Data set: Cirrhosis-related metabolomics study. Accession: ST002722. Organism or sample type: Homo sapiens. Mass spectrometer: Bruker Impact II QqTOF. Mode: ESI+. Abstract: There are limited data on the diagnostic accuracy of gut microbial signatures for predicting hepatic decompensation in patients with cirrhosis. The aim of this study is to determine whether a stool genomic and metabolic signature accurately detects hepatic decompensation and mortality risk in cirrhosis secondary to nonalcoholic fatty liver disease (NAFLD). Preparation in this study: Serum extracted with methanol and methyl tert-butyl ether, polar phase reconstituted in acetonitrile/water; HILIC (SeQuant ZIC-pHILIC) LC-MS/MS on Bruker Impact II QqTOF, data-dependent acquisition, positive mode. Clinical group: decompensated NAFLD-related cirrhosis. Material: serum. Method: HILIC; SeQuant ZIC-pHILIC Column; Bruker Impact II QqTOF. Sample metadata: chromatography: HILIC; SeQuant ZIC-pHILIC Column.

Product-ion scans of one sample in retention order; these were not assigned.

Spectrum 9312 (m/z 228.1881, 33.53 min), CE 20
<pre>
[67.0538,4631]
[81.0697,4055]
[83.0854,3872]
[95.0864,9999]
[109.1019,5312]
</pre>

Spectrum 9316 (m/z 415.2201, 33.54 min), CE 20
<pre>
[119.0860,9999]
</pre>

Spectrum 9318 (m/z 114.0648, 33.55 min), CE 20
<pre>
[70.0654,8969]
[114.0677,9999]
</pre>

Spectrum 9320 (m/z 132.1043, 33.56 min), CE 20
<pre>
[86.0968,9999]
[89.0710,2242]
</pre>

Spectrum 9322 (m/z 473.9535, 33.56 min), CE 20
<pre>
[464.9591,7939]
[473.9566,9999]
</pre>

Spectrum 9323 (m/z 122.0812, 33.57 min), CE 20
<pre>
[122.0972,9999]
</pre>

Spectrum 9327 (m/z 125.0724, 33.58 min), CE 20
<pre>
[84.0447,7704]
[125.0717,9999]
</pre>

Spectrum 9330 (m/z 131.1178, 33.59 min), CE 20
<pre>
[86.0971,9999]
</pre>

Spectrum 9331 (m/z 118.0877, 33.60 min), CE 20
<pre>
[72.0808,9999]
</pre>

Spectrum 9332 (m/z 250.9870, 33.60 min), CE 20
<pre>
[196.9686,5302]
[223.9784,9999]
[241.9880,6635]
[250.9882,4648]
</pre>

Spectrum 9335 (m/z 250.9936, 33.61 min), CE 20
<pre>
[196.9670,4975]
[223.9772,9999]
[241.9870,7812]
[250.9898,6376]
</pre>

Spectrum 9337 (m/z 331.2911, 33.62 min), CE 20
<pre>
[91.0546,9999]
[149.0259,5175]
</pre>

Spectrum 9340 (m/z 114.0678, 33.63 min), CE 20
<pre>
[70.0651,9999]
[114.0668,4592]
</pre>

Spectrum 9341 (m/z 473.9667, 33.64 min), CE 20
<pre>
[473.9583,9999]
</pre>

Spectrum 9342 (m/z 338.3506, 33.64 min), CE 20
<pre>
[90.0551,9999]
</pre>

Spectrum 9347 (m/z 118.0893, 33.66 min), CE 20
<pre>
[72.0807,9999]
</pre>

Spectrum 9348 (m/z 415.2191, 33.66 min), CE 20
<pre>
[119.0861,9999]
</pre>

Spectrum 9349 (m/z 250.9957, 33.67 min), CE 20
<pre>
[196.9656,4294]
[223.9758,9999]
[241.9873,8124]
</pre>

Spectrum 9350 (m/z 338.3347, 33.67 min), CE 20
<pre>
[90.0549,9999]
</pre>

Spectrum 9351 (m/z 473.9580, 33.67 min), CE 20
<pre>
[464.9537,8051]
[473.9597,9999]
</pre>

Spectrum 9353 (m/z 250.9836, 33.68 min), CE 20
<pre>
[196.9664,5952]
[223.9759,9945]
[241.9872,9999]
</pre>

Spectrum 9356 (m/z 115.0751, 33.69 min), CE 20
<pre>
[70.0649,9228]
[72.0808,9999]
</pre>

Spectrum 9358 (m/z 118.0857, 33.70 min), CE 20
<pre>
[70.0655,1412]
[72.0807,9999]
[118.0870,1043]
</pre>

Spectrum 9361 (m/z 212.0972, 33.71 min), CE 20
<pre>
[168.0779,8861]
[212.0951,9999]
</pre>

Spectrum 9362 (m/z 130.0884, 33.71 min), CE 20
<pre>
[86.0965,9999]
[89.0710,2428]
</pre>

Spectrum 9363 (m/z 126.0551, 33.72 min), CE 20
<pre>
[125.0725,9999]
</pre>

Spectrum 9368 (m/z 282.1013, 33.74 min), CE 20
<pre>
[73.0284,9823]
[282.1028,9999]
</pre>

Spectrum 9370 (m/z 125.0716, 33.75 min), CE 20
<pre>
[108.0451,8319]
[125.0713,9999]
</pre>

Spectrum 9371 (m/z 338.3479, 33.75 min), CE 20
<pre>
[90.0551,9999]
</pre>

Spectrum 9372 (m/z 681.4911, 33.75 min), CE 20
<pre>
[607.3959,2007]
[663.4548,9999]
[664.4601,5346]
[665.4636,1389]
</pre>

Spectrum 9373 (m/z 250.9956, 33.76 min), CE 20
<pre>
[196.9671,7431]
[223.9765,9999]
[241.9873,8998]
</pre>

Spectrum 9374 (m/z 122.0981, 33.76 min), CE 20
<pre>
[122.0968,9999]
</pre>

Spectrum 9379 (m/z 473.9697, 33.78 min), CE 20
<pre>
[464.9600,9999]
</pre>

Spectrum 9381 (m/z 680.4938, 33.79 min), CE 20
<pre>
[607.3948,1738]
[608.3997,792]
[663.4558,9999]
[664.4583,4907]
[665.4682,1560]
</pre>

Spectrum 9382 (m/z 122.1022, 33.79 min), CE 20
<pre>
[122.0972,9999]
</pre>

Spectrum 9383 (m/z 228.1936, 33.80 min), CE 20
<pre>
[81.0699,9999]
[109.1026,8193]
</pre>

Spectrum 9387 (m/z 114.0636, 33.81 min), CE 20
<pre>
[70.0656,9999]
</pre>

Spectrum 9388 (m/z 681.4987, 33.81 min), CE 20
<pre>
[607.3925,2142]
[608.3986,974]
[663.4584,9999]
[664.4616,5043]
[665.4641,1277]
</pre>

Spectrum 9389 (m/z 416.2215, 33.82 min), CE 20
<pre>
[119.0862,9999]
</pre>

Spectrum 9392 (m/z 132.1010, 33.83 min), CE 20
<pre>
[86.0971,9999]
</pre>

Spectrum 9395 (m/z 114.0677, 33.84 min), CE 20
<pre>
[70.0652,9999]
[114.0674,7968]
</pre>

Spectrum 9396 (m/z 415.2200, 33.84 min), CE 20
<pre>
[119.0863,9999]
</pre>

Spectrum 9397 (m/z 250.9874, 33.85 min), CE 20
<pre>
[196.9661,5971]
[223.9768,9999]
[241.9866,6923]
[250.9890,6425]
</pre>

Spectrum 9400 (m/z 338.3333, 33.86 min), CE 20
<pre>
[90.0553,9999]
</pre>

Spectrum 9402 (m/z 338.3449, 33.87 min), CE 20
<pre>
[90.0551,9999]
[338.3422,7734]
</pre>

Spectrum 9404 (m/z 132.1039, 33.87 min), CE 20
<pre>
[86.0970,9999]
</pre>

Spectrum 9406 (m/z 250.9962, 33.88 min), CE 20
<pre>
[196.9662,5825]
[223.9765,9999]
[241.9886,7602]
</pre>

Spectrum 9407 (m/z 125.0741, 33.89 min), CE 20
<pre>
[125.0708,9999]
</pre>

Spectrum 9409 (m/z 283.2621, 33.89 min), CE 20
<pre>
[73.0278,9999]
[265.0070,5082]
</pre>

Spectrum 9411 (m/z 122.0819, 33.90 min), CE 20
<pre>
[122.0973,9999]
</pre>

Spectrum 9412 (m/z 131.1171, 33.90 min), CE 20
<pre>
[86.0965,9999]
[131.1184,3952]
</pre>

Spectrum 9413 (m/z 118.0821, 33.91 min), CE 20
<pre>
[72.0808,9999]
</pre>

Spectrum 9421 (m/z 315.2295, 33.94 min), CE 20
<pre>
[91.0545,9999]
[149.0243,3017]
</pre>

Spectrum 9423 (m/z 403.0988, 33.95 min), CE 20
<pre>
[385.0817,9999]
</pre>

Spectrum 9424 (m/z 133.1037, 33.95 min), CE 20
<pre>
[69.0699,1808]
[86.0965,9999]
</pre>

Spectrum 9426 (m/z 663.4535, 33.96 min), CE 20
<pre>
[663.4572,9999]
</pre>

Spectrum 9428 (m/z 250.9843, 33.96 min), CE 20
<pre>
[196.9660,5756]
[223.9762,9999]
[241.9877,9057]
[250.9880,4987]
</pre>

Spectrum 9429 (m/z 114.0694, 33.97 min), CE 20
<pre>
[70.0652,9999]
[114.0666,9145]
</pre>

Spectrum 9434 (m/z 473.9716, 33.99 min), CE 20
<pre>
[464.9578,9999]
</pre>

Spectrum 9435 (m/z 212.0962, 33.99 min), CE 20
<pre>
[212.0974,9999]
</pre>
